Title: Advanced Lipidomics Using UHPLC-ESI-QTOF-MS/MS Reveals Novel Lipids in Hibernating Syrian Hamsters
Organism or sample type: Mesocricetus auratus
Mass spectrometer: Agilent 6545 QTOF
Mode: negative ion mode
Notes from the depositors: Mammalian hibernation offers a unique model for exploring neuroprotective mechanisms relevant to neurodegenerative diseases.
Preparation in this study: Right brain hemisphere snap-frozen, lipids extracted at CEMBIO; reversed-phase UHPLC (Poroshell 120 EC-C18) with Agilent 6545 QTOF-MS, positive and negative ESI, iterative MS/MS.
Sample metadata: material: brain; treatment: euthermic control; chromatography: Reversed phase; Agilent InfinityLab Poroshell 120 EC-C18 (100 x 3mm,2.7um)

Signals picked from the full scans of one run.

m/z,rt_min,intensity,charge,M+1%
912.533,9.16,5.0e3,-,-
804.574,9.16,1.0e3,1,65
996.544,9.16,7.5e2,-,-
869.611,9.17,2.3e3,-,-
938.532,9.17,1.1e3,1,43
897.565,9.17,8.4e2,-,-
888.623,9.17,2.6e3,1,57
831.592,9.17,1.2e3,1,45
1076.541,9.17,1.2e3,1,60
648.285,9.17,1.0e3,1,33
828.619,9.17,8.3e2,-,-
846.508,9.17,7.8e2,1,61
768.598,9.18,3.2e3,1,61
913.537,9.18,2.7e3,1,39
626.304,9.18,7.3e2,-,-
994.536,9.19,2.2e3,1,52
628.550,9.19,1.1e3,1,38
870.614,9.19,8.7e2,-,-
760.527,9.20,1.7e3,1,55
697.516,9.20,1.1e3,-,-
149.978,9.20,1.1e3,-,-
566.283,9.20,8.7e2,-,-
523.330,9.20,7.6e2,-,-
810.526,9.21,5.4e3,1,50
951.614,9.21,9.2e2,-,-
974.532,9.22,1.3e3,1,61
892.529,9.22,2.5e3,1,56
868.608,9.25,4.4e3,-,-
396.392,9.25,3.0e3,-,-
811.606,9.25,2.1e3,-,-
840.580,9.26,5.7e3,1,50
1508.103,9.26,7.4e2,1,71
727.591,9.27,6.0e3,1,25
974.609,9.27,3.8e3,1,69
1056.612,9.27,1.6e3,1,59
866.599,9.27,7.9e2,-,-
886.570,9.27,7.7e2,-,-
950.612,9.27,1.3e3,-,-
772.590,9.28,1.1e3,1,65
806.528,9.28,7.2e2,-,-
644.444,9.29,7.6e2,-,-
840.710,9.30,1.1e3,1,55
858.547,9.31,1.5e3,-,-
647.539,9.32,2.7e3,-,-
798.581,9.34,9.3e2,-,-
877.552,9.34,9.0e2,-,-
854.727,9.34,7.6e2,1,66
580.395,9.35,3.0e3,-,-
755.483,9.35,2.8e3,1,54
1581.174,9.35,1.2e3,-,-
650.541,9.35,1.1e3,-,-
916.570,9.35,1.1e3,1,77
740.522,9.35,9.4e2,-,-
745.557,9.35,7.7e2,-,-
511.349,9.36,3.5e3,-,-
608.523,9.36,2.0e3,1,38
822.571,9.36,1.5e3,-,-
1660.169,9.37,2.5e3,1,105
690.507,9.37,1.9e3,1,49
843.588,9.37,1.7e3,-,-
925.591,9.37,1.0e3,-,-
846.790,9.37,8.5e2,-,-
565.529,9.37,8.1e2,-,-
744.553,9.37,1.9e3,-,-
582.525,9.37,1.2e3,-,-
590.512,9.37,8.7e2,-,-
579.393,9.39,6.2e3,-,-
774.543,9.39,3.1e3,1,65
859.550,9.39,8.9e2,-,-
822.599,9.40,1.6e3,-,-
621.473,9.41,4.8e3,-,-
882.546,9.41,1.2e3,-,-
794.547,9.42,2.9e3,-,-
876.548,9.42,1.6e3,-,-
154.947,9.42,1.4e3,-,-
1064.599,9.43,6.1e3,1,54
983.017,9.44,2.0e3,-,-
922.575,9.44,1.8e3,1,75
796.546,9.45,1.3e3,-,-
859.468,9.46,2.1e3,-,-
751.546,9.46,1.4e3,1,31
172.957,9.46,8.5e2,-,-
726.534,9.46,8.0e2,-,-
918.619,9.47,9.0e2,-,-
1146.602,9.47,2.3e3,1,56
848.541,9.47,1.7e3,-,-
998.573,9.47,9.1e2,-,-
814.559,9.48,3.4e3,-,-
837.486,9.48,1.3e3,-,-
1004.578,9.48,1.0e3,-,-
941.471,9.49,1.3e3,-,-
860.471,9.49,1.2e3,-,-
878.545,9.49,7.8e2,-,-
724.528,9.50,5.3e3,1,57
849.545,9.50,1.0e3,-,-
1551.118,9.52,1.5e3,-,-
760.527,9.53,3.5e3,-,-
1633.120,9.53,7.7e2,-,-
815.563,9.55,1.8e3,-,-
221.154,9.55,8.8e2,-,-
